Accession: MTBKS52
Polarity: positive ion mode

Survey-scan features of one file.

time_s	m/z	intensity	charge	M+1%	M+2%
982	170.101	1.6e1	-	-	-
983	596.604	2.7e1	-	-	-
983	102.133	2.3e1	-	-	-
983	632.615	2.2e1	-	-	-
983	644.628	1.7e1	-	-	-
983	487.369	1.7e1	-	-	-
983	553.564	1.5e1	-	-	-
983	124.089	1.1e1	-	-	-
983	575.405	1.0e1	-	-	-
983	592.582	3.6e1	-	-	-
983	624.639	1.6e1	-	-	-
984	837.590	3.9e1	1	72	-
984	536.514	2.7e1	-	-	-
984	832.642	1.8e1	-	-	-
984	633.617	1.5e1	-	-	-
984	556.582	1.3e1	-	-	-
984	171.156	8.1e0	-	-	-
984	538.538	2.8e1	-	-	-
984	590.580	2.1e1	-	-	-
984	548.512	1.8e1	-	-	-
984	630.602	1.7e1	-	-	-
984	337.333	1.6e1	-	-	-
984	105.956	1.3e1	-	-	-
985	564.556	3.9e1	-	-	-
985	103.959	3.1e1	-	-	-
985	794.578	3.0e1	-	-	-
985	618.596	2.5e1	-	-	-
985	574.530	1.9e1	-	-	-
985	113.966	1.3e1	-	-	-
985	142.100	1.0e1	-	-	-
985	788.598	2.4e1	-	-	-
985	568.576	2.2e1	-	-	-
985	443.330	1.2e1	-	-	-
986	182.972	4.5e1	-	-	-
986	613.194	2.0e1	-	-	-
986	636.643	1.8e1	-	-	-
986	365.107	1.3e1	-	-	-
986	100.015	9.1e0	-	-	-
986	518.470	9.1e0	-	-	-
986	139.987	5.2e1	-	-	-
986	624.204	3.7e1	-	-	-
986	580.578	3.4e1	-	-	-
986	413.268	1.9e1	-	-	-
986	522.504	1.7e1	-	-	-
987	744.581	3.4e1	-	-	-
987	453.790	3.0e1	-	-	-
987	582.596	2.6e1	-	-	-
987	625.198	2.1e1	-	-	-
987	650.650	2.1e1	-	-	-
987	186.989	2.0e1	-	-	-
987	142.990	1.7e1	-	-	-
987	593.573	1.6e1	-	-	-
987	112.517	1.4e1	-	-	-
987	751.548	1.4e1	-	-	-
987	570.471	1.2e1	-	-	-
987	749.552	4.2e1	-	-	-
987	494.821	3.4e1	-	-	-
987	215.129	1.7e1	-	-	-
988	596.614	2.3e1	-	-	-
988	658.650	1.4e1	-	-	-
988	512.527	1.4e1	-	-	-
988	143.959	3.5e1	-	-	-
988	102.129	2.9e1	-	-	-
988	634.628	2.7e1	-	-	-
988	552.558	2.7e1	-	-	-
988	648.651	2.3e1	-	-	-
988	100.018	9.1e0	-	-	-
989	110.019	2.2e1	-	-	-
989	147.942	1.7e1	-	-	-
989	553.540	1.5e1	-	-	-
989	688.665	1.4e1	-	-	-
989	284.306	1.0e1	-	-	-
989	616.591	1.9e1	-	-	-
989	251.186	7.1e0	-	-	-
990	496.481	1.6e1	-	-	-
990	662.667	1.5e1	-	-	-
990	612.193	3.9e1	-	-	-
990	103.959	3.2e1	-	-	-
990	620.611	3.0e1	-	-	-
990	661.491	2.5e1	-	-	-
991	594.600	3.5e1	-	-	-
991	576.548	3.1e1	-	-	-
991	105.956	1.6e1	-	-	-
991	626.217	1.5e1	-	-	-
991	487.365	1.5e1	-	-	-
991	539.534	1.1e1	-	-	-
991	580.587	2.9e1	-	-	-
991	676.673	1.3e1	-	-	-
991	664.667	1.2e1	-	-	-
991	171.154	1.1e1	-	-	-
991	635.664	1.0e1	-	-	-
991	563.524	9.1e0	-	-	-
991	158.966	9.1e0	-	-	-
991	102.096	8.4e0	-	-	-
992	564.549	2.5e1	-	-	-
992	588.554	1.8e1	-	-	-
992	668.617	9.1e0	-	-	-
992	100.009	8.1e0	-	-	-
992	139.989	3.3e1	-	-	-
992	494.819	2.1e1	-	-	-
992	112.087	1.4e1	-	-	-
992	583.614	1.3e1	-	-	-
992	678.699	1.0e1	-	-	-
992	368.381	6.1e0	-	-	-
993	536.525	1.8e1	-	-	-
993	556.569	1.0e1	-	-	-
994	604.584	2.5e1	-	-	-
994	526.530	1.5e1	-	-	-
994	567.570	1.1e1	-	-	-
994	129.984	9.0e0	-	-	-
994	569.570	8.1e0	-	-	-
994	622.626	2.3e1	-	-	-
994	623.629	1.5e1	-	-	-
994	650.675	1.4e1	-	-	-
995	243.885	2.1e1	-	-	-
995	538.541	1.9e1	-	-	-
995	652.665	1.1e1	-	-	-
995	620.624	2.4e1	-	-	-
995	170.095	1.6e1	-	-	-
995	250.184	1.4e1	-	-	-
995	113.021	8.3e0	-	-	-
996	552.550	2.5e1	-	-	-
996	355.285	9.1e0	-	-	-
996	146.983	5.2e1	-	-	-
996	679.724	6.1e0	-	-	-
997	143.965	2.8e1	-	-	-
997	274.172	9.1e0	-	-	-
997	487.380	1.6e1	-	-	-
997	616.589	1.4e1	-	-	-
997	245.886	9.1e0	-	-	-
997	600.570	9.1e0	-	-	-
997	624.198	8.1e0	-	-	-
998	580.582	2.7e1	-	-	-
998	217.109	2.0e1	-	-	-
998	582.602	2.0e1	-	-	-
998	644.617	1.6e1	-	-	-
998	554.570	1.3e1	-	-	-
998	527.435	8.1e0	-	-	-
998	463.385	6.1e0	-	-	-
999	606.609	2.4e1	-	-	-
999	551.529	9.8e0	-	-	-
999	129.991	9.5e0	-	-	-
999	324.324	9.3e0	-	-	-
999	261.153	2.3e1	-	-	-
999	688.677	1.0e1	-	-	-
1000	186.979	1.2e1	-	-	-
1000	415.191	6.8e0	-	-	-
1000	531.384	1.3e1	-	-	-
1000	660.659	1.3e1	-	-	-
1001	783.589	4.8e1	1	53	-
1001	618.617	2.2e1	-	-	-
1001	532.491	1.6e1	-	-	-
1001	534.496	1.2e1	-	-	-
1001	496.482	9.8e0	-	-	-
1001	702.633	7.1e0	-	-	-
1001	182.195	2.5e1	-	-	-
1001	265.967	1.2e1	-	-	-
1001	157.087	1.0e1	-	-	-
1001	663.659	9.1e0	-	-	-
1001	110.023	7.0e0	-	-	-
1002	647.662	7.1e0	-	-	-
1003	580.571	2.9e1	-	-	-
1003	250.176	1.3e1	-	-	-
1003	674.657	1.1e1	-	-	-
1003	102.091	1.8e1	-	-	-
1003	522.504	1.1e1	-	-	-
1004	576.543	2.4e1	-	-	-
1004	604.576	2.4e1	-	-	-
1004	140.997	1.5e1	-	-	-
1004	173.081	1.2e1	-	-	-
1005	215.127	1.7e1	-	-	-
1005	648.647	1.6e1	-	-	-
1005	585.473	6.1e0	-	-	-
1005	609.614	1.5e1	-	-	-
1006	596.615	1.9e1	-	-	-
1006	607.594	1.7e1	-	-	-
1006	638.653	1.5e1	-	-	-
1006	170.103	1.3e1	-	-	-
1006	141.962	3.7e1	-	-	-
1006	594.606	3.1e1	-	-	-
1006	592.584	3.0e1	-	-	-
1006	608.621	2.0e1	-	-	-
1006	619.609	1.5e1	-	-	-
1006	265.975	1.0e1	-	-	-
1007	582.602	2.0e1	-	-	-
1007	623.621	1.4e1	-	-	-
1007	617.576	1.3e1	-	-	-
1007	564.205	1.9e1	-	-	-
1007	568.594	1.4e1	-	-	-
1007	676.661	1.3e1	-	-	-
1007	147.939	1.0e1	-	-	-
1008	393.300	4.8e1	-	-	-
1008	540.165	3.9e1	-	-	-
1008	578.571	2.9e1	-	-	-
1008	628.570	1.5e1	-	-	-
1008	591.571	1.5e1	-	-	-
1008	486.256	1.3e1	-	-	-
1008	642.594	1.1e1	-	-	-
1008	534.509	1.9e1	-	-	-
1008	339.354	1.8e1	-	-	-
1008	558.096	1.1e1	-	-	-
1008	551.548	1.1e1	-	-	-
1009	551.190	4.5e1	-	-	-
1009	519.141	4.1e1	-	-	-
1009	414.275	3.8e1	-	-	-
1009	552.180	3.5e1	-	-	-
1009	250.189	1.6e1	-	-	-
1009	524.510	1.4e1	-	-	-
1009	538.546	2.1e1	-	-	-
1009	553.547	1.8e1	-	-	-
1009	588.553	1.6e1	-	-	-
1009	520.499	1.2e1	-	-	-
1009	526.426	1.0e1	-	-	-
1009	110.025	9.1e0	-	-	-
1010	590.561	2.5e1	-	-	-
1010	136.023	1.3e1	-	-	-
1010	331.206	8.3e0	-	-	-
1010	217.107	2.7e1	-	-	-
1010	622.638	2.3e1	-	-	-
1010	660.639	1.8e1	-	-	-
1010	632.619	1.8e1	-	-	-
1010	690.672	9.1e0	-	-	-
1011	524.529	1.7e1	-	-	-
1011	223.995	7.2e0	-	-	-
1012	273.172	2.9e1	-	-	-
1012	580.591	2.5e1	-	-	-
1012	659.626	9.2e0	-	-	-
1012	523.506	7.1e0	-	-	-
1013	582.618	2.3e1	-	-	-
1013	604.582	1.7e1	-	-	-
1013	634.627	2.2e1	-	-	-
1013	399.318	1.3e1	-	-	-
1013	646.641	1.2e1	-	-	-
1013	712.671	7.1e0	-	-	-
1014	394.309	1.3e1	-	-	-
1014	672.663	1.2e1	-	-	-
1014	715.188	6.1e0	-	-	-
1014	608.606	4.1e1	-	-	-
1014	620.613	2.4e1	-	-	-
1014	622.626	2.1e1	-	-	-
1014	158.972	9.1e0	-	-	-
1015	636.650	1.8e1	-	-	-
1015	596.622	1.7e1	-	-	-
1015	105.957	1.1e1	-	-	-
1015	579.567	1.7e1	-	-	-
1015	506.466	1.2e1	-	-	-
1015	304.969	7.1e0	-	-	-
1016	569.586	1.2e1	-	-	-
1016	146.981	3.8e1	-	-	-
1016	186.980	7.5e0	-	-	-
1017	688.655	1.1e1	-	-	-
1017	112.087	1.0e1	-	-	-
1018	103.960	2.5e1	-	-	-
1019	703.141	3.7e1	-	-	-
1019	312.186	2.8e1	-	-	-
1019	198.188	2.7e1	-	-	-
1019	610.635	2.2e1	-	-	-
1019	524.529	1.4e1	-	-	-
1019	339.653	4.8e1	-	-	-
1019	282.285	3.2e1	-	-	-
1019	285.191	1.8e1	-	-	-
1019	547.493	8.1e0	-	-	-
1020	268.265	4.3e1	-	-	-
1020	336.330	3.3e1	-	-	-
1020	650.669	3.1e1	-	-	-
1020	379.373	1.5e1	-	-	-
1020	341.911	1.5e1	-	-	-
1020	112.090	1.0e1	-	-	-
1020	344.450	7.1e0	-	-	-
1020	175.146	3.7e1	-	-	-
1020	211.172	3.2e1	-	-	-
1020	221.173	2.3e1	-	-	-
1020	486.257	1.1e1	-	-	-
1021	146.984	3.4e1	-	-	-
1021	340.523	2.4e1	-	-	-
1021	604.582	2.2e1	-	-	-
1021	563.521	1.1e1	-	-	-
1021	140.990	6.1e0	-	-	-
1022	568.581	2.1e1	-	-	-
1022	142.101	7.1e0	-	-	-
1022	391.287	2.7e1	-	-	-
1022	619.452	1.9e1	-	-	-
1022	575.405	1.6e1	-	-	-
1022	124.090	1.0e1	-	-	-
1023	610.637	2.7e1	-	-	-
1023	524.512	2.2e1	-	-	-
1023	623.628	1.6e1	-	-	-
1023	672.644	1.4e1	-	-	-
1023	501.428	6.2e0	-	-	-
1023	648.653	2.0e1	-	-	-
1023	556.592	1.4e1	-	-	-
1023	531.377	1.2e1	-	-	-
1023	652.688	9.1e0	-	-	-
1023	504.446	8.1e0	-	-	-
1024	579.571	1.8e1	-	-	-
1024	577.572	1.3e1	-	-	-
1024	594.600	4.1e1	-	-	-
1024	606.604	3.7e1	-	-	-
1024	368.393	3.3e1	-	-	-
1024	638.659	2.4e1	-	-	-
1024	399.304	1.9e1	-	-	-
1024	521.465	8.1e0	-	-	-
1025	611.657	1.1e1	-	-	-
1025	639.677	8.1e0	-	-	-
1025	580.583	4.1e1	-	-	-
1025	229.150	1.8e1	-	-	-
1025	588.567	1.8e1	-	-	-
1025	145.982	7.1e0	-	-	-
1026	596.610	3.5e1	-	-	-
1026	552.559	3.2e1	-	-	-
1026	618.604	2.9e1	-	-	-
1026	688.665	1.4e1	-	-	-
1026	686.676	1.2e1	-	-	-
1026	498.510	1.1e1	-	-	-
1026	550.529	2.9e1	-	-	-
1026	680.470	1.7e1	-	-	-
1026	661.649	1.3e1	-	-	-
1026	112.091	1.1e1	-	-	-
1026	173.084	6.7e0	-	-	-
1027	606.595	3.5e1	-	-	-
1027	548.524	2.2e1	-	-	-
1027	588.546	2.0e1	-	-	-
1027	575.425	1.9e1	-	-	-
1027	563.535	1.7e1	-	-	-
1027	539.530	1.5e1	-	-	-
1027	251.195	1.4e1	-	-	-
1027	672.657	1.1e1	-	-	-
1027	591.565	1.0e1	-	-	-
1027	608.612	3.6e1	-	-	-
1027	399.312	3.0e1	-	-	-
1027	658.633	1.9e1	-	-	-
1027	551.542	1.4e1	-	-	-
1027	649.640	1.4e1	-	-	-
1027	736.544	1.0e1	-	-	-
1027	136.023	8.1e0	-	-	-
1028	562.544	2.7e1	-	-	-
1028	572.488	1.1e1	-	-	-
1028	543.445	9.1e0	-	-	-
1028	577.554	1.5e1	-	-	-
1028	553.565	1.3e1	-	-	-
1028	480.459	1.1e1	-	-	-
1028	243.120	1.0e1	-	-	-
1028	427.317	9.7e0	-	-	-
1028	730.719	9.1e0	-	-	-
1028	530.458	6.4e0	-	-	-
1029	182.194	3.5e1	-	-	-
1029	620.621	3.4e1	-	-	-
1029	536.529	2.4e1	-	-	-
1029	546.496	1.5e1	-	-	-
1029	501.405	7.7e0	-	-	-
1029	632.616	2.7e1	-	-	-
1029	607.621	2.0e1	-	-	-
1029	560.510	1.7e1	-	-	-
1029	537.519	1.4e1	-	-	-
1029	682.627	7.1e0	-	-	-
1029	521.467	6.1e0	-	-	-
1030	102.130	5.1e1	-	-	-
1030	102.092	2.1e1	-	-	-
1030	569.584	1.5e1	-	-	-
1030	539.539	1.5e1	-	-	-
1030	149.028	9.1e0	-	-	-
1030	130.160	8.1e0	-	-	-
1030	578.567	4.1e1	-	-	-
1030	552.548	3.7e1	-	-	-
1030	399.319	3.0e1	-	-	-
1030	441.304	2.9e1	-	-	-
1030	636.645	2.4e1	-	-	-
1030	419.312	2.3e1	-	-	-
1030	652.670	1.6e1	-	-	-
1030	496.499	1.4e1	-	-	-
1031	566.572	3.4e1	-	-	-
1031	622.631	3.3e1	-	-	-
1031	689.154	3.3e1	-	-	-
1031	650.650	2.2e1	-	-	-
1031	526.539	2.2e1	-	-	-
1031	709.523	1.4e1	-	-	-
1031	147.930	1.2e1	-	-	-
1031	473.230	9.1e0	-	-	-
1031	533.488	1.7e1	-	-	-
1031	565.559	9.8e0	-	-	-
1031	715.226	9.1e0	-	-	-
1031	362.933	7.6e0	-	-	-
1032	590.561	2.4e1	-	-	-
1032	217.108	2.4e1	-	-	-
1032	265.975	2.0e1	-	-	-
1032	574.543	1.9e1	-	-	-
1032	579.581	1.8e1	-	-	-
1033	663.477	1.7e1	-	-	-
1033	385.304	8.1e0	-	-	-
1034	531.399	3.4e1	-	-	-
1034	576.556	2.9e1	-	-	-
1034	1004.264	1.8e1	-	-	-
1034	631.587	1.7e1	-	-	-
1034	633.621	1.5e1	-	-	-
1034	573.902	1.2e1	-	-	-
1034	700.665	1.1e1	-	-	-
1034	576.398	5.0e1	-	-	-
1034	103.958	2.7e1	-	-	-
1034	598.890	2.5e1	-	-	-
1034	642.605	1.3e1	-	-	-
